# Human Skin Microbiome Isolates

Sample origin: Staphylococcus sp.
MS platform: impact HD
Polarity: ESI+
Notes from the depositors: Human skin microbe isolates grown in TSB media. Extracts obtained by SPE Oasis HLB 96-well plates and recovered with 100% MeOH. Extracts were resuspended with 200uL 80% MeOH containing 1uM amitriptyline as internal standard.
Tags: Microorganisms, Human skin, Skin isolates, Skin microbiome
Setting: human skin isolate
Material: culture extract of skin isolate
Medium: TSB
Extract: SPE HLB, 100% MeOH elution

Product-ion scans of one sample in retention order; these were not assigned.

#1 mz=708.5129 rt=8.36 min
158.9400;71
439.1959;184
440.2017;90
495.2635;1000
496.2653;295
551.3275;875
552.3297;320
553.3365;49
607.3911;884
608.3962;478
609.3972;72
663.4540;737
664.4575;395
665.4603;104

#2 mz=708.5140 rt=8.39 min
90.9451;53
439.1973;257
495.2628;753
496.2676;298
497.2712;43
551.3278;1000
552.3316;380
553.3363;73
607.3906;796
608.3948;353
609.3948;97
663.4550;779
664.4590;365
665.4641;75

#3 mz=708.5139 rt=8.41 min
439.2010;144
440.1996;34
495.2620;853
496.2628;270
497.2756;70
551.3259;999
552.3294;401
553.3294;94
607.3918;1000
608.3931;489
609.3931;92
663.4564;724
664.4586;380
665.4553;69

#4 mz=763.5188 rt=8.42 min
101.0411;1000
102.0454;107
226.9378;138
495.2507;43
551.3373;46
552.3225;60
607.3930;77
608.3997;50
761.5527;51

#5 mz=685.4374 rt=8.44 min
685.4375;1000

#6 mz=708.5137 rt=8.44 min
226.9344;57
439.1977;185
495.2627;804
496.2659;308
497.2702;43
551.3268;1000
552.3307;281
553.3307;92
607.3917;790
608.3928;396
609.4019;96
663.4547;548
664.4554;353
665.4590;87

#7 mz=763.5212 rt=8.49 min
100.0802;46
101.0411;1000
102.0413;112
156.9620;44
158.9415;78
216.9033;44
226.9336;103
437.1816;46
495.2643;83

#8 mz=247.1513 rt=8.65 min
83.0273;45
107.0313;62
124.0598;1000
125.0622;47
148.0631;253
165.0908;110

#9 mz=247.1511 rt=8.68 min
83.0277;33
107.0311;96
124.0598;1000
125.0631;55
148.0629;204
165.0904;105

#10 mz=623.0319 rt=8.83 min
226.9342;81
331.9435;95
351.9531;76
393.9659;135
413.9712;94
415.9676;144
455.9819;192
457.9865;62
475.9898;200
477.9844;411
478.9895;62
540.0037;842
558.0165;306
623.0334;1000

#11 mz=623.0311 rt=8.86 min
158.9396;125
311.9359;84
331.9447;98
351.9504;81
393.9618;192
413.9694;118
415.9672;119
455.9844;278
475.9880;205
477.9854;383
540.0059;949
541.0060;101
558.0172;276
623.0306;1000

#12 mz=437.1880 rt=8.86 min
90.9463;68
162.9736;102
303.1060;63
435.1817;97
435.2172;74
437.1861;1000

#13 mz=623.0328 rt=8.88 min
158.9400;94
331.9409;80
353.9476;99
393.9619;193
395.9606;84
415.9626;88
455.9866;129
457.9754;122
475.9886;202
477.9863;320
540.0036;1000
541.0073;98
558.0144;362
623.0312;896

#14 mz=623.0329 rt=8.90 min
158.9410;100
331.9372;85
351.9551;92
393.9662;243
413.9706;117
415.9686;151
455.9818;166
475.9871;174
477.9842;410
540.0044;1000
541.0070;96
558.0132;323
620.7098;118
623.0298;944

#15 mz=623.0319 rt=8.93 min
125.9646;65
158.9430;67
331.9427;128
351.9549;79
393.9648;225
413.9691;96
415.9648;127
455.9857;167
475.9895;259
477.9843;354
540.0037;992
541.0046;71
558.0156;415
623.0314;1000

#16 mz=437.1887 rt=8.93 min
90.9445;110
196.9745;70
303.1121;55
304.9657;55
435.2149;62
435.2669;70
437.1878;1000

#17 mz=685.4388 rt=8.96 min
132.9631;50
158.9418;130
226.9355;127
297.2678;93
311.2820;84
437.1931;56
587.4926;45
682.3047;52
683.6426;54
685.4370;1000

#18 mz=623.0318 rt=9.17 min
290.9116;63
331.9439;100
351.9522;76
393.9625;210
395.9604;67
413.9704;133
415.9654;141
455.9822;210
475.9892;251
477.9867;437
540.0041;1000
541.0072;108
558.0162;361
623.0320;957

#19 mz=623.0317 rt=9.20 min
274.9201;48
311.9384;43
331.9410;68
351.9514;106
393.9630;177
413.9700;98
415.9652;88
455.9816;170
475.9877;189
477.9852;319
540.0048;893
541.0089;91
558.0145;285
623.0323;1000

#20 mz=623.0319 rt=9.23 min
331.9426;109
351.9514;90
353.9462;70
393.9628;214
413.9704;153
415.9658;169
455.9844;202
457.9792;80
475.9906;197
477.9850;363
540.0035;1000
541.0058;79
558.0143;315
623.0306;844

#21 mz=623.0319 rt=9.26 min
216.9044;72
226.9348;109
331.9429;111
351.9505;68
393.9635;196
413.9730;110
415.9666;123
455.9823;157
475.9900;230
477.9857;355
540.0035;1000
541.0051;106
558.0133;319
623.0314;976

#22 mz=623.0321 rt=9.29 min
289.9305;116
331.9444;137
351.9531;81
393.9622;268
413.9707;134
415.9673;133
455.9825;169
457.9777;64
475.9888;216
477.9843;419
540.0045;1000
541.0055;115
558.0172;299
623.0326;958

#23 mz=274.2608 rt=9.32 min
88.0436;200
106.0574;69
149.0539;47
230.2291;51
254.2325;103
256.2462;111
274.2614;1000

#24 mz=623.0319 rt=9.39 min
289.9313;71
290.9160;57
331.9431;138
351.9512;86
393.9639;244
413.9707;147
415.9680;147
455.9818;245
475.9899;207
477.9852;376
540.0040;1000
541.0092;90
558.0147;365
623.0317;811

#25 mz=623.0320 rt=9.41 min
289.9310;63
331.9435;165
351.9515;94
393.9630;230
413.9702;144
415.9662;162
455.9833;179
457.9776;73
475.9899;217
477.9849;374
540.0042;1000
541.0074;98
558.0170;347
623.0327;941

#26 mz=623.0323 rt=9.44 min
269.9255;63
289.9314;67
331.9431;145
351.9510;90
393.9632;268
413.9705;158
415.9662;137
455.9828;206
475.9903;242
477.9848;379
540.0038;1000
541.0076;112
558.0157;293
623.0317;888

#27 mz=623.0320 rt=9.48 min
289.9300;62
331.9442;120
351.9500;77
393.9642;213
413.9708;113
415.9661;135
455.9828;187
457.9809;64
475.9904;207
477.9854;373
540.0042;1000
541.0048;97
558.0149;333
623.0323;983

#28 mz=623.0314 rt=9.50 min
289.9316;76
331.9444;119
351.9498;85
393.9631;246
413.9706;163
415.9661;163
455.9830;179
457.9790;59
475.9891;203
477.9855;343
540.0046;1000
541.0047;106
558.0150;337
623.0318;909

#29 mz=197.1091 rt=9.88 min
70.0305;536
72.0473;94
92.9896;133
98.0292;475
100.0453;141
124.0850;478
126.0525;72
141.1127;183
152.0823;84
153.0430;210
154.0506;1000
155.0550;62
169.1116;321
197.1087;291

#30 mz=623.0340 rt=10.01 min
289.9326;74
331.9448;135
351.9514;81
393.9653;233
413.9736;146
415.9684;132
455.9841;196
457.9811;66
475.9918;202
477.9869;398
540.0062;1000
541.0068;79
558.0175;307
623.0343;943
